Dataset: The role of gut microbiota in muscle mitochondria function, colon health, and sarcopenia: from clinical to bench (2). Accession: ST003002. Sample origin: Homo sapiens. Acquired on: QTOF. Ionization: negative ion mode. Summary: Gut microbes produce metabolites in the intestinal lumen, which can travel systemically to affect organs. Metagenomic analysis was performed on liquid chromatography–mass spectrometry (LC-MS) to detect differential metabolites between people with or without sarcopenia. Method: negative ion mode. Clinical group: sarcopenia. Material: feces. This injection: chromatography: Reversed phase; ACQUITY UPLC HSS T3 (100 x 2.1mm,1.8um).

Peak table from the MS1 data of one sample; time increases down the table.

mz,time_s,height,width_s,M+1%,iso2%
457.236,368,5.9e2,3,-,-
281.247,368,3.8e2,4,-,-
398.167,368,3.8e2,2,-,-
218.876,368,3.0e2,8,-,-
332.153,369,4.4e2,3,-,-
520.908,369,3.0e2,2,-,-
238.077,369,4.0e2,5,-,-
114.934,371,3.3e2,4,-,-
556.217,371,8.2e2,7,37,-
687.278,371,4.9e2,4,-,-
173.013,371,3.2e2,19,-,-
301.155,372,9.5e2,4,-,-
625.276,372,4.5e2,4,-,-
405.264,372,4.3e2,3,-,-
415.179,372,4.1e2,5,-,-
593.328,372,4.0e2,33,-,-
255.153,372,3.7e2,8,-,-
981.017,372,2.9e2,6,-,-
499.916,372,2.6e2,4,-,-
411.184,372,4.5e2,9,-,-
257.167,373,9.7e2,4,-,-
652.296,373,9.3e2,6,45,-
129.092,373,6.9e2,3,-,-
543.296,373,5.9e2,3,-,-
332.125,373,5.5e2,4,-,-
355.142,373,5.2e2,4,-,-
654.310,373,5.0e2,28,-,-
259.181,373,4.3e2,2,-,-
257.128,373,3.8e2,2,-,-
545.311,373,2.6e2,3,-,-
587.285,373,8.6e2,4,-,-
515.226,373,6.0e2,3,-,-
382.161,373,5.3e2,5,-,-
650.280,373,5.2e2,3,-,-
241.144,373,4.4e2,31,-,-
331.248,373,4.3e2,8,-,-
319.129,373,3.3e2,7,-,-
119.948,373,3.3e2,14,-,-
429.195,374,5.2e2,3,-,-
204.030,374,4.1e2,2,-,-
218.877,375,3.9e2,5,-,-
255.158,375,2.8e2,4,-,-
305.150,375,5.4e2,32,-,-
249.015,375,5.2e2,4,-,-
359.076,375,4.7e2,5,-,-
307.166,375,3.8e2,12,-,-
552.307,375,2.5e2,3,-,-
299.185,376,5.6e2,6,-,-
166.866,376,3.3e2,2,-,-
259.025,376,3.1e2,6,-,-
463.305,376,5.4e2,3,-,-
518.201,377,5.4e2,2,-,-
465.194,377,4.5e2,6,-,-
509.346,377,4.0e2,3,-,-
405.263,378,9.8e2,3,-,-
554.202,378,5.9e2,6,-,-
609.326,378,5.5e2,12,-,-
653.284,378,3.3e2,5,-,-
441.240,379,4.4e2,2,-,-
491.206,379,4.3e2,3,-,-
283.109,379,3.9e2,2,-,-
525.252,379,3.6e2,6,-,-
566.331,380,5.5e2,3,-,-
477.284,380,5.1e2,4,-,-
503.335,380,4.5e2,4,-,-
514.891,380,4.2e2,42,-,-
468.213,380,4.4e2,13,-,-
329.233,380,3.0e2,7,-,-
256.821,380,2.7e2,9,-,-
483.249,382,3.6e2,4,-,-
399.219,382,3.5e2,3,-,-
568.301,382,2.9e2,3,-,-
258.819,382,2.5e2,4,-,-
553.316,382,9.0e2,5,31,-
580.310,383,5.4e2,2,-,-
608.314,383,2.3e2,5,-,-
463.305,383,9.2e2,3,-,-
297.113,383,6.8e2,3,-,-
526.302,383,4.2e2,2,-,-
411.183,384,1.0e3,4,-,-
81.954,384,3.5e2,6,-,-
429.169,384,3.0e2,6,-,-
327.216,384,8.1e2,3,-,-
513.287,384,7.3e2,9,-,-
541.291,385,3.0e2,5,-,-
569.209,385,2.9e2,2,-,-
317.150,385,1.1e3,13,-,-
591.189,385,3.1e2,4,-,-
493.223,386,1.2e3,5,-,-
501.320,386,5.8e2,6,-,-
511.271,386,4.9e2,7,-,-
110.984,386,3.2e2,9,-,-
334.169,386,9.4e2,5,-,-
1061.551,386,3.3e2,4,-,-
603.280,387,5.2e2,9,-,-
981.015,387,2.7e2,14,-,-
652.260,387,9.2e2,3,-,-
141.128,388,7.8e2,39,-,-
413.199,388,6.3e2,6,-,-
653.271,388,3.2e2,2,-,-
158.847,388,2.8e2,7,-,-
652.323,388,9.8e2,5,-,-
375.184,388,4.4e2,9,-,-
510.351,388,3.8e2,5,-,-
446.236,388,3.7e2,4,-,-
623.305,388,3.5e2,26,-,-
588.289,389,1.1e3,8,-,-
481.208,389,7.1e2,4,-,-
485.302,389,5.8e2,9,-,-
416.197,389,1.2e3,4,-,-
454.189,389,6.1e2,4,-,-
650.280,389,4.3e2,7,-,-
597.234,389,4.0e2,2,-,-
289.156,389,3.7e2,2,-,-
380.145,389,3.4e2,8,-,-
172.883,389,3.2e2,7,-,-
435.284,389,3.0e2,2,-,-
329.233,390,8.8e2,4,-,-
285.124,390,8.0e2,9,-,-
257.129,390,3.2e2,7,-,-
138.020,390,2.6e2,4,-,-
415.215,390,1.3e3,4,-,-
319.166,390,7.1e2,7,-,-
607.311,390,6.0e2,44,-,-
625.308,390,3.8e2,4,-,-
392.228,390,3.7e2,2,-,-
512.322,390,3.4e2,6,-,-
424.178,391,5.9e2,3,-,-
367.118,391,5.3e2,3,-,-
554.203,391,4.1e2,4,-,-
319.129,391,3.5e2,6,-,-
509.347,391,1.0e3,7,-,-
546.247,391,6.6e2,3,-,-
145.864,391,3.4e2,4,-,-
220.845,392,2.9e2,4,-,-
615.280,392,3.3e2,2,-,-
470.144,393,1.0e3,5,-,-
564.317,393,8.8e2,3,-,-
407.148,393,8.4e2,4,-,-
655.296,393,4.7e2,6,-,-
336.145,393,4.5e2,3,-,-
315.180,394,1.4e3,3,-,-
411.184,394,7.7e2,3,-,-
211.000,394,3.1e2,4,-,-
335.141,394,9.0e2,3,-,-
542.289,395,7.1e2,5,-,-
401.301,395,5.4e2,2,-,-
605.293,395,4.9e2,20,-,-
404.275,395,4.2e2,2,-,-
369.173,396,9.9e2,8,-,-
461.288,396,3.6e2,2,-,-
485.220,398,3.9e2,5,-,-
257.173,398,3.7e2,4,-,-
197.905,398,7.2e2,31,-,-
329.066,399,8.7e2,5,-,-
283.148,399,4.1e2,13,-,-
315.128,399,3.6e2,11,-,-
269.044,399,3.2e2,3,-,-
389.268,400,6.0e2,4,-,-
569.303,400,3.0e2,3,-,-
451.248,400,1.4e3,2,34,-
563.266,400,7.5e2,4,-,-
405.264,400,6.4e2,6,-,-
500.321,400,4.7e2,3,-,-
255.159,401,1.4e3,5,-,-
224.028,401,1.2e3,3,-,-
473.302,401,1.0e3,3,-,-
554.202,401,5.1e2,7,-,-
316.134,401,3.7e2,24,-,-
241.057,401,7.9e2,4,-,-
225.025,401,6.5e2,3,-,-
475.300,401,3.9e2,2,-,-
443.255,402,4.6e2,3,-,-
470.274,402,4.0e2,2,-,-
443.209,402,3.2e2,2,-,-
407.279,402,1.2e3,3,36,-
396.230,402,2.8e2,2,-,-
449.326,403,7.7e2,3,-,-
329.233,403,4.0e2,6,-,-
243.160,403,6.8e2,5,-,-
631.239,403,5.6e2,2,-,-
520.908,403,3.9e2,45,-,-
768.862,403,2.5e2,3,-,-
375.184,404,9.7e2,10,-,-
393.276,404,3.6e2,14,-,-
119.947,404,3.3e2,17,-,-
326.013,404,3.0e2,2,-,-
304.158,405,1.3e3,7,-,-
531.300,405,3.9e2,10,-,-
258.819,405,3.6e2,6,-,-
281.247,405,2.7e2,4,-,-
218.876,405,6.1e2,28,-,-
201.025,405,4.8e2,104,-,-
225.926,406,1.3e3,28,-,-
687.285,406,4.0e2,3,-,-
245.895,406,8.3e2,22,-,-
172.883,406,4.2e2,24,-,-
197.765,406,3.7e2,4,-,-
173.013,407,3.4e2,15,-,-
259.025,407,3.1e2,8,-,-
220.846,407,3.1e2,14,-,-
185.117,407,2.5e2,3,-,-
211.946,407,5.5e2,23,-,-
526.300,407,3.6e2,2,-,-
269.248,407,2.5e2,3,-,-
417.321,408,7.0e2,45,-,-
653.282,408,2.9e2,2,-,-
316.158,409,9.0e2,6,-,-
685.269,409,3.2e2,4,-,-
818.414,409,1.1e3,3,47,-
791.396,409,9.4e2,3,47,50
511.272,410,1.0e3,10,37,-
447.310,410,6.7e2,3,-,-
539.311,410,6.3e2,4,-,-
554.202,410,6.1e2,5,-,-
465.320,410,4.4e2,3,-,-
768.859,410,3.0e2,3,-,-
216.880,410,7.6e2,29,-,-
281.247,410,2.5e2,3,-,-
495.367,411,5.5e2,2,-,-
329.232,411,1.3e3,3,-,-
425.199,411,1.3e3,5,24,-
315.127,411,3.9e2,7,-,-
551.227,411,3.8e2,4,-,-
118.919,412,9.7e2,24,-,-
170.887,412,6.1e2,28,-,-
686.338,412,4.8e2,2,-,-
623.341,412,6.1e2,3,-,-
483.204,412,5.7e2,3,-,-
393.276,412,3.7e2,11,-,-
497.293,412,3.7e2,6,-,-
200.137,412,3.2e2,2,-,-
520.326,413,1.3e3,3,38,-
141.017,413,9.5e2,100,-,-
470.274,413,4.4e2,6,-,-
220.845,413,3.1e2,2,-,-
655.296,413,3.0e2,2,-,-
100.926,413,2.6e2,5,-,-
543.330,413,9.8e2,3,30,-
443.256,413,8.1e2,3,-,-
427.261,413,3.9e2,3,-,-
119.947,413,3.0e2,3,-,-
370.178,413,2.6e2,3,-,-
155.144,414,6.8e2,40,-,-
499.915,414,3.6e2,8,-,-
189.860,414,2.9e2,6,-,-
437.290,414,2.6e2,2,-,-
222.952,414,1.0e3,98,-,-
335.185,414,5.2e2,3,-,-
527.268,414,2.6e2,4,-,-
467.275,415,6.9e2,4,-,-
243.791,415,3.5e2,7,-,-
241.793,415,5.1e2,26,-,-
647.234,416,5.1e2,4,-,-
479.300,416,4.3e2,3,-,-
684.322,416,3.4e2,2,-,-
269.248,416,2.5e2,6,-,-
281.248,417,3.5e2,4,-,-
623.341,418,9.2e2,3,47,-
686.337,418,7.5e2,3,-,-
297.150,418,2.9e2,2,-,-
465.320,418,8.0e2,3,-,-
572.185,419,3.7e2,2,-,-
377.233,419,3.4e2,2,-,-
143.108,419,1.0e3,3,-,-
493.292,419,3.8e2,7,-,-
965.467,419,3.5e2,2,-,-
224.826,419,3.4e2,5,-,-
427.215,420,1.2e3,6,-,-
509.193,420,4.6e2,3,-,-
591.187,420,4.4e2,4,-,-
268.953,420,4.3e2,51,-,-
499.915,420,3.0e2,4,-,-
410.230,421,6.8e2,7,-,-
317.150,421,1.1e3,16,-,-
626.281,421,3.9e2,5,-,-
364.938,421,2.9e2,9,-,-
257.174,422,1.1e3,3,-,-
685.271,422,5.2e2,13,-,-
405.264,422,4.3e2,3,-,-
676.293,422,1.2e3,14,-,-
319.165,422,5.4e2,11,-,-
614.300,422,3.3e2,5,-,-
495.367,423,1.1e3,4,38,-
754.160,423,3.7e2,4,-,-
319.129,423,3.6e2,6,-,-
269.175,423,6.1e2,4,-,-
375.217,423,4.6e2,2,-,-
563.267,423,4.1e2,9,-,-
412.135,423,3.7e2,10,-,-
484.206,423,3.4e2,8,-,-
487.315,424,4.2e2,7,-,-
451.247,424,8.2e2,3,-,-
335.160,424,3.2e2,12,-,-
303.134,424,3.0e2,4,-,-
427.131,425,1.2e3,3,36,38
451.305,425,9.2e2,3,-,-
983.477,425,6.8e2,3,62,-
985.492,425,6.2e2,3,-,-
485.303,425,5.8e2,3,-,-
285.113,425,5.7e2,2,-,-
380.146,425,5.6e2,14,-,-
505.145,425,4.8e2,2,-,-
674.278,425,4.0e2,5,-,-
355.142,425,3.6e2,8,-,-
621.326,425,1.1e3,3,35,-
512.322,425,8.1e2,4,-,-
624.309,425,4.3e2,10,-,-
138.056,425,3.6e2,6,-,-
637.286,425,3.5e2,11,-,-
485.218,425,3.2e2,2,-,-
317.175,426,1.3e3,3,-,-
684.322,426,1.1e3,3,42,-
380.170,426,5.2e2,2,-,-
639.301,426,7.0e2,12,-,-
287.140,426,5.5e2,13,-,-
384.141,426,5.2e2,10,-,-
609.322,426,3.5e2,8,-,-
605.295,426,3.3e2,12,-,-
641.316,427,1.0e3,6,41,-
547.327,427,9.6e2,3,-,-
703.282,427,5.1e2,12,-,-
259.181,427,4.7e2,7,-,-
398.156,427,4.1e2,12,-,-
520.907,427,2.9e2,5,-,-
623.306,427,1.1e3,10,-,-
615.314,427,1.1e3,5,46,-
707.324,427,9.2e2,5,37,-
625.319,427,5.6e2,11,-,-
674.300,427,5.2e2,5,-,-
754.169,427,4.5e2,7,-,-
719.280,427,3.0e2,6,-,-
327.217,428,6.8e2,3,-,-
384.176,428,5.7e2,8,-,-
756.168,428,3.7e2,8,-,-
321.145,428,3.4e2,12,-,-
913.497,428,3.1e2,4,-,-
289.155,428,5.7e2,9,-,-
511.361,428,5.2e2,8,-,-
514.336,428,4.4e2,8,-,-
688.286,428,4.0e2,11,-,-
690.290,429,5.8e2,13,-,-
633.320,429,1.2e3,4,27,-
115.921,429,9.3e2,14,-,-
448.305,429,7.3e2,3,-,-
410.230,429,5.2e2,3,-,-
531.298,429,5.1e2,19,-,-
499.917,429,2.9e2,3,-,-
293.175,430,1.3e3,4,-,-
625.278,430,1.1e3,6,30,-
382.161,430,1.0e3,12,-,-
687.282,430,1.0e3,12,-,-
695.268,430,9.3e2,5,44,-
414.151,430,8.2e2,4,-,-
677.295,430,5.0e2,13,-,-
387.190,430,4.4e2,5,-,-
640.302,430,3.7e2,11,-,-
693.311,430,3.6e2,3,-,-
356.170,430,1.1e3,4,-,-
705.305,430,7.2e2,12,-,-
621.291,430,6.6e2,14,-,-
607.310,430,5.7e2,15,-,-
431.181,430,4.8e2,11,-,-
513.287,431,1.0e3,7,36,-
545.313,431,7.9e2,6,36,-
669.275,431,5.7e2,13,51,-
161.914,431,5.0e2,15,-,-
621.326,431,4.7e2,4,-,-
355.149,431,3.3e2,2,-,-
675.276,431,3.3e2,4,-,-
718.290,431,3.2e2,4,-,-
533.358,432,9.1e2,3,-,-
223.134,432,7.2e2,3,-,-
609.309,433,3.9e2,8,-,-
754.158,433,3.6e2,4,-,-
752.159,433,2.5e2,4,-,-
427.259,433,1.3e3,3,-,-
471.322,433,4.1e2,4,-,-
155.865,434,1.2e3,5,-,-
425.245,434,1.0e3,3,-,-
550.109,434,9.8e2,3,-,-
552.108,434,9.7e2,3,33,40
257.173,434,5.9e2,3,-,-
512.321,434,5.6e2,3,-,-
429.257,434,4.4e2,2,-,-
474.245,434,5.6e2,3,-,-
485.256,434,5.0e2,3,-,-
571.178,434,3.3e2,2,-,-
407.278,435,6.1e2,2,-,-
449.232,435,1.2e3,3,-,-
259.816,436,7.7e2,18,-,-
527.266,436,4.2e2,6,-,-
222.830,436,2.6e2,3,-,-
316.158,436,7.3e2,4,-,-
499.916,437,3.3e2,5,-,-
837.393,437,5.4e2,3,-,-
983.990,437,4.4e2,298,-,-
351.086,437,4.3e2,3,-,-
98.956,438,4.5e2,32,-,-
857.361,438,4.4e2,3,-,-
